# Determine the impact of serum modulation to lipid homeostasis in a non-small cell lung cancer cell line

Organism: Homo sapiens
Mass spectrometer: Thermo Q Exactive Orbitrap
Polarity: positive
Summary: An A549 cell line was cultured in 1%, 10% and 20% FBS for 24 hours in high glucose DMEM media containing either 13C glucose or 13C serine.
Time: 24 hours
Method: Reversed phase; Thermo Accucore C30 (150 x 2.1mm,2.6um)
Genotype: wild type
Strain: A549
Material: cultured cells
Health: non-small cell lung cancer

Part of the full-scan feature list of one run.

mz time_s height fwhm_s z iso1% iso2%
743.599 1103 4.8e7 6 1 59 87
741.593 1103 3.5e7 7 - - -
751.626 1103 1.7e7 6 1 49 70
731.606 1103 1.4e7 7 1 43 16
550.628 1104 3.4e6 7 1 45 -
538.518 1104 1.5e6 6 1 40 14
784.663 1104 1.2e6 11 - - -
704.558 1104 1.7e6 10 1 47 -
769.613 1105 1.8e8 10 - - -
765.600 1105 1.8e8 10 - - -
771.619 1105 1.6e8 10 - - -
773.626 1105 1.1e8 10 1 37 47
781.652 1105 4.5e6 11 - - -
700.526 1105 3.5e6 9 1 46 -
785.666 1105 1.7e6 10 - - -
805.637 1105 1.6e6 10 1 20 18
793.601 1105 1.2e6 11 - - -
767.607 1106 1.6e8 10 - - -
768.610 1106 1.3e8 10 - - -
777.639 1106 1.9e7 10 1 34 45
785.574 1106 5.6e6 15 - - -
703.536 1106 1.2e6 8 1 41 17
782.565 1106 7.4e6 15 1 48 -
783.660 1106 3.0e6 10 - - -
760.585 1107 7.8e8 10 1 48 21
763.594 1107 5.8e8 10 1 53 -
766.604 1107 1.4e8 10 - - -
770.616 1107 1.2e8 10 - - -
772.623 1107 7.9e7 10 - - -
803.630 1107 1.3e7 10 1 45 -
729.553 1107 3.0e6 6 1 41 15
782.656 1107 2.2e6 10 - - -
571.578 1108 3.3e6 6 1 44 10
726.543 1108 1.8e6 7 - - -
553.567 1109 2.0e6 6 1 40 -
811.588 1109 2.9e6 5 1 45 -
789.609 1111 2.9e8 11 1 46 23
786.599 1111 2.7e8 11 1 49 21
795.628 1111 1.2e7 21 1 63 97
792.551 1111 3.8e6 6 1 51 19
795.561 1111 3.6e6 5 1 40 -
1220.342 1111 1.2e6 7 1 115 -
799.642 1111 7.5e6 22 1 47 59
808.581 1111 4.7e6 11 1 50 -
738.543 1111 2.1e6 7 1 57 17
803.656 1111 1.7e6 20 1 32 45
741.554 1111 1.2e6 7 1 38 -
816.422 1113 2.0e6 1077 1 44 14
801.326 1113 1.3e6 5 1 28 -
760.303 1113 6.7e7 5 1 29 4
777.327 1113 4.3e7 5 1 29 4
820.357 1113 4.8e6 5 1 35 6
805.357 1113 1.9e6 5 1 34 8
782.283 1113 1.3e6 5 1 30 -
818.629 1115 4.0e6 16 - - -
820.633 1115 3.5e6 9 - - -
726.564 1115 2.8e6 7 - - -
721.548 1116 2.0e7 7 1 45 25
727.568 1116 4.7e6 7 1 62 91
731.581 1116 3.0e6 9 - - -
706.574 1116 1.9e6 11 - - -
580.528 1116 1.3e6 7 1 49 -
810.599 1116 8.8e7 9 1 53 -
832.581 1116 2.0e6 8 1 53 -
825.649 1116 2.0e6 10 1 47 39
813.610 1117 3.9e7 10 1 49 -
718.538 1117 2.9e7 7 1 42 18
819.629 1117 4.7e6 9 - - -
725.561 1117 3.8e6 8 - - -
577.518 1117 2.1e6 7 1 38 13
769.543 1117 1.5e6 3 1 41 -
867.647 1117 1.2e6 12 1 51 46
862.630 1117 1.2e6 14 1 58 -
821.636 1117 4.6e6 9 1 64 79
744.554 1118 4.5e7 7 1 48 18
836.615 1118 1.5e7 10 1 49 22
750.544 1118 8.6e6 6 1 46 11
726.543 1118 5.2e6 8 1 45 16
753.553 1118 4.3e6 7 1 46 25
603.534 1118 2.6e6 7 1 42 17
729.553 1118 1.9e6 9 1 35 25
865.641 1118 1.6e6 13 - - -
747.564 1119 5.7e7 7 1 41 20
606.544 1119 3.2e6 7 1 44 17
753.584 1119 1.8e6 7 1 51 92
766.536 1119 1.6e6 6 1 49 -
774.315 1119 2.5e6 6 1 33 7
757.597 1119 1.3e6 8 - - -
791.342 1120 1.8e6 5 1 32 -
748.585 1120 4.8e6 11 1 41 -
732.590 1121 4.6e6 15 1 46 14
735.599 1121 1.3e6 16 1 49 -
758.605 1121 1.2e6 16 - - -
781.596 1122 3.0e6 6 1 54 55
768.554 1123 1.7e8 7 1 49 20
771.564 1123 5.0e7 7 1 45 29
627.534 1123 8.0e6 6 1 42 14
777.583 1123 4.5e6 6 1 79 90
794.569 1123 2.4e6 11 1 54 -
630.544 1123 1.9e6 6 1 46 30
